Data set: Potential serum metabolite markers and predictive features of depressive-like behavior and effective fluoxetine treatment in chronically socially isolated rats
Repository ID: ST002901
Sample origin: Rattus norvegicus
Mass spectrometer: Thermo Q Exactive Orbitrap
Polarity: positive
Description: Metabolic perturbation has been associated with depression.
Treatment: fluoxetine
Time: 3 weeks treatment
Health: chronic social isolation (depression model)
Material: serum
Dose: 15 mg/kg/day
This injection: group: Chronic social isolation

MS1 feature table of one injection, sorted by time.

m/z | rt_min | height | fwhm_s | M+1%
133.0631 | 27.58 | 3.0e4 | 23 | -
80.0325 | 27.64 | 2.1e4 | 90 | -
60.0446 | 27.69 | 5.2e5 | 53 | -
61.0399 | 27.80 | 1.1e6 | 13 | -
67.0417 | 27.80 | 2.4e5 | 13 | -
74.0599 | 27.86 | 1.4e5 | 13 | -
61.0398 | 27.97 | 1.5e6 | 17 | -
88.0391 | 28.03 | 5.2e5 | 14 | -
82.0480 | 28.03 | 3.4e5 | 108 | -
66.0339 | 28.03 | 1.1e5 | 135 | -
79.9898 | 28.03 | 2.1e4 | 64 | -
123.0852 | 28.09 | 9.3e5 | 27 | -
130.0860 | 28.09 | 4.2e5 | 77 | -
130.1588 | 28.09 | 2.7e5 | 74 | -
74.0599 | 28.09 | 1.8e5 | 88 | -
114.0548 | 28.09 | 1.8e5 | 17 | -
83.0517 | 28.09 | 1.2e5 | 20 | -
83.0399 | 28.09 | 7.8e4 | 24 | -
83.0801 | 28.09 | 7.3e4 | 27 | -
141.1019 | 28.09 | 6.4e4 | 27 | -
191.9617 | 28.09 | 4.1e4 | 74 | -
100.0799 | 28.09 | 3.9e4 | 44 | -
238.0863 | 28.09 | 3.1e4 | 23 | -
72.0443 | 28.09 | 2.7e4 | 64 | -
138.0659 | 28.09 | 2.4e4 | 158 | -
101.0789 | 28.14 | 9.7e5 | 20 | 3
123.0550 | 28.14 | 4.2e5 | 131 | -
128.1067 | 28.14 | 1.4e5 | 37 | -
100.0790 | 28.14 | 1.0e5 | 40 | -
117.1020 | 28.14 | 3.4e4 | 40 | -
72.0807 | 28.20 | 2.6e5 | 71 | -
67.0417 | 28.20 | 2.4e5 | 30 | 5
100.0718 | 28.20 | 8.9e4 | 17 | -
83.0803 | 28.20 | 8.0e4 | 57 | -
61.0285 | 28.20 | 6.2e4 | 101 | -
76.0393 | 28.20 | 6.1e4 | 136 | -
95.0562 | 28.20 | 2.4e4 | 137 | -
243.0169 | 28.20 | 2.3e4 | 50 | -
110.5212 | 28.20 | 2.1e4 | 44 | -
81.0427 | 28.31 | 5.7e4 | 37 | -
215.9793 | 28.31 | 3.0e4 | 100 | -
116.0704 | 28.36 | 6.8e5 | 57 | -
110.0198 | 28.36 | 2.8e5 | 84 | -
222.1135 | 28.36 | 4.9e4 | 98 | -
82.0526 | 28.36 | 4.3e4 | 330 | -
80.0367 | 28.36 | 3.0e4 | 197 | -
192.9440 | 28.36 | 2.7e4 | 174 | -
118.0860 | 28.42 | 1.2e6 | 40 | -
106.0522 | 28.42 | 4.5e4 | 57 | -
62.0431 | 28.42 | 3.8e4 | 121 | -
74.0963 | 28.48 | 6.6e5 | 64 | -
71.0127 | 28.48 | 3.5e4 | 185 | -
240.1053 | 28.48 | 3.2e4 | 13 | -
85.0395 | 28.48 | 2.2e4 | 229 | -
67.0417 | 28.53 | 2.3e5 | 44 | -
83.0413 | 28.53 | 3.3e4 | 27 | -
130.5331 | 28.53 | 3.3e4 | 40 | -
810.5963 | 28.53 | 3.2e4 | 34 | -
199.9748 | 28.53 | 2.9e4 | 71 | -
109.5213 | 28.53 | 2.4e4 | 74 | -
218.1382 | 28.53 | 2.3e4 | 78 | -
414.3351 | 28.53 | 2.3e4 | 166 | -
105.0444 | 28.53 | 2.1e4 | 78 | -
90.0548 | 28.59 | 5.9e5 | 88 | -
88.0391 | 28.59 | 4.9e5 | 10 | -
213.9824 | 28.59 | 1.0e5 | 101 | -
172.9559 | 28.59 | 6.0e4 | 98 | -
238.1037 | 28.59 | 4.1e4 | 23 | -
131.5333 | 28.59 | 3.4e4 | 67 | -
232.9882 | 28.59 | 2.8e4 | 90 | -
109.0222 | 28.59 | 2.8e4 | 44 | -
89.5065 | 28.59 | 2.5e4 | 74 | -
240.1054 | 28.64 | 2.6e4 | 30 | -
62.0368 | 28.64 | 2.3e4 | 74 | -
83.0516 | 28.70 | 1.2e5 | 20 | -
110.5216 | 28.70 | 2.5e4 | 30 | -
230.9145 | 28.70 | 2.4e4 | 84 | -
759.5695 | 28.76 | 2.0e4 | 78 | -
84.0572 | 28.81 | 8.9e5 | 88 | 6
116.0704 | 28.81 | 7.8e5 | 24 | -
84.0806 | 28.81 | 6.6e5 | 115 | -
391.3388 | 28.81 | 5.0e4 | 84 | -
87.0997 | 28.81 | 3.7e4 | 165 | -
782.5661 | 28.81 | 2.7e4 | 64 | -
83.0803 | 28.87 | 8.9e4 | 37 | -
83.0675 | 28.92 | 1.0e5 | 44 | -
786.5967 | 28.92 | 2.4e4 | 84 | -
83.0498 | 28.98 | 8.6e4 | 14 | -
103.0692 | 28.98 | 2.2e4 | 47 | -
83.0528 | 29.04 | 1.5e5 | 34 | -
83.0412 | 29.04 | 6.2e4 | 41 | -
130.0496 | 29.04 | 2.6e4 | 142 | -
60.0446 | 29.09 | 1.3e6 | 51 | 4
84.0573 | 29.09 | 7.9e5 | 27 | -
88.0391 | 29.09 | 5.6e5 | 14 | -
72.0807 | 29.09 | 2.0e5 | 75 | -
83.0449 | 29.09 | 4.1e4 | 81 | -
106.0524 | 29.09 | 3.8e4 | 54 | -
118.0860 | 29.15 | 1.1e6 | 24 | -
342.3357 | 29.15 | 5.7e5 | 31 | 18
130.0860 | 29.15 | 4.2e5 | 54 | -
370.3669 | 29.15 | 2.8e5 | 31 | 24
390.3356 | 29.15 | 1.8e5 | 98 | -
368.3513 | 29.15 | 1.2e5 | 31 | 25
367.3391 | 29.15 | 7.4e4 | 34 | -
127.0387 | 29.15 | 4.8e4 | 78 | -
356.3513 | 29.15 | 4.3e4 | 161 | -
758.5655 | 29.15 | 3.3e4 | 91 | -
382.3301 | 29.15 | 3.1e4 | 75 | -
133.0631 | 29.15 | 2.8e4 | 20 | -
129.1384 | 29.15 | 2.5e4 | 124 | -
340.3199 | 29.15 | 2.3e4 | 64 | -
102.0660 | 29.21 | 4.0e5 | 139 | -
101.0708 | 29.21 | 1.7e5 | 81 | -
83.0517 | 29.21 | 1.6e5 | 24 | -
145.0492 | 29.21 | 1.1e5 | 78 | -
83.0402 | 29.21 | 8.8e4 | 34 | -
96.0572 | 29.21 | 3.0e4 | 234 | -
90.9766 | 29.27 | 2.5e4 | 37 | -
83.0629 | 29.32 | 6.8e5 | 37 | -
83.0686 | 29.32 | 1.4e5 | 37 | -
83.0580 | 29.38 | 6.5e5 | 44 | -
118.0860 | 29.43 | 8.6e5 | 14 | -
130.0860 | 29.43 | 3.8e5 | 20 | -
83.0803 | 29.55 | 6.1e4 | 27 | -
84.0572 | 29.61 | 5.7e5 | 27 | -
118.0860 | 29.66 | 9.1e5 | 17 | -
83.0686 | 29.66 | 1.5e5 | 34 | -
61.0414 | 29.66 | 2.1e4 | 24 | -
88.0392 | 29.77 | 4.4e5 | 17 | -
130.0860 | 29.83 | 4.5e5 | 17 | -
64.0159 | 29.83 | 2.3e5 | 45 | 4
83.0813 | 29.83 | 5.0e4 | 51 | -
106.0523 | 29.83 | 4.0e4 | 24 | -
116.0704 | 29.89 | 7.0e5 | 202 | -
67.0417 | 29.89 | 1.7e5 | 14 | -
83.0526 | 29.89 | 1.2e5 | 21 | -
100.0721 | 29.89 | 2.5e4 | 98 | -
66.0339 | 30.06 | 8.0e4 | 112 | -
61.0398 | 30.12 | 1.0e6 | 52 | -
366.3356 | 30.18 | 2.4e5 | 21 | -
60.0446 | 30.24 | 4.3e5 | 28 | -
108.0680 | 30.24 | 3.7e5 | 52 | -
82.0480 | 30.30 | 2.6e5 | 38 | -
124.0886 | 30.30 | 2.7e4 | 21 | -
83.0578 | 30.35 | 4.5e5 | 32 | -
83.0687 | 30.35 | 7.0e4 | 42 | -
106.0523 | 30.35 | 3.5e4 | 46 | -
118.0860 | 30.47 | 8.4e5 | 17 | -
67.0417 | 30.47 | 1.4e5 | 109 | -
83.0804 | 30.47 | 6.0e4 | 28 | -
83.0411 | 30.47 | 3.3e4 | 28 | -
104.1068 | 30.53 | 1.1e6 | 17 | -
104.1067 | 30.76 | 1.6e6 | 39 | -
130.0860 | 30.76 | 4.3e5 | 35 | -
60.0446 | 30.76 | 4.3e5 | 67 | -
108.0679 | 30.76 | 3.6e5 | 46 | -
82.0480 | 30.76 | 2.8e5 | 56 | -
72.0807 | 30.76 | 1.5e5 | 45 | -
118.0860 | 30.82 | 8.5e5 | 18 | -
84.0572 | 30.88 | 4.2e5 | 56 | -
105.0421 | 30.88 | 2.6e5 | 11 | -
61.0398 | 31.06 | 9.3e5 | 53 | -
118.0860 | 31.06 | 8.0e5 | 35 | -
74.0963 | 31.06 | 3.2e5 | 35 | -
71.0127 | 31.06 | 2.5e4 | 14 | -
83.0419 | 31.11 | 2.1e4 | 21 | -
106.0523 | 31.23 | 3.8e4 | 35 | -
83.0394 | 31.29 | 3.1e4 | 46 | -
105.0422 | 31.47 | 2.6e5 | 21 | -
60.0446 | 31.58 | 4.0e5 | 11 | -
106.0523 | 31.64 | 3.2e4 | 32 | -
118.0860 | 31.70 | 8.7e5 | 60 | -
108.0680 | 31.70 | 3.9e5 | 63 | -
98.0599 | 31.70 | 2.3e5 | 147 | -
366.3357 | 31.70 | 1.5e5 | 28 | -
105.1101 | 31.70 | 8.7e4 | 25 | -
76.0393 | 31.70 | 4.2e4 | 144 | -
84.0572 | 31.76 | 4.2e5 | 56 | -
72.0808 | 31.76 | 1.3e5 | 28 | -
83.0804 | 31.76 | 3.9e4 | 46 | -
83.0682 | 31.82 | 5.8e4 | 67 | -
60.0446 | 32.05 | 3.3e5 | 21 | -
67.0417 | 32.11 | 1.2e5 | 25 | -
106.0523 | 32.17 | 2.8e4 | 14 | -
146.9800 | 32.23 | 6.6e5 | 183 | -
342.3357 | 32.23 | 5.1e5 | 14 | 20
60.0446 | 32.23 | 4.2e5 | 46 | -
130.0860 | 32.23 | 4.2e5 | 70 | -
370.3670 | 32.23 | 2.7e5 | 14 | 24
366.3357 | 32.23 | 2.6e5 | 14 | 23
390.3354 | 32.23 | 1.8e5 | 14 | -
66.0339 | 32.23 | 6.6e4 | 60 | -
369.3544 | 32.23 | 3.6e4 | 14 | -
129.1383 | 32.23 | 3.4e4 | 14 | -
133.0631 | 32.23 | 2.4e4 | 32 | -
104.1068 | 32.41 | 1.0e6 | 21 | -
116.0704 | 32.41 | 6.1e5 | 11 | -
82.0481 | 32.41 | 2.1e5 | 14 | -
83.0683 | 32.52 | 5.9e4 | 42 | -
98.0598 | 32.58 | 2.4e5 | 32 | -
118.0860 | 32.64 | 7.3e5 | 18 | -
72.0807 | 32.82 | 1.3e5 | 21 | -
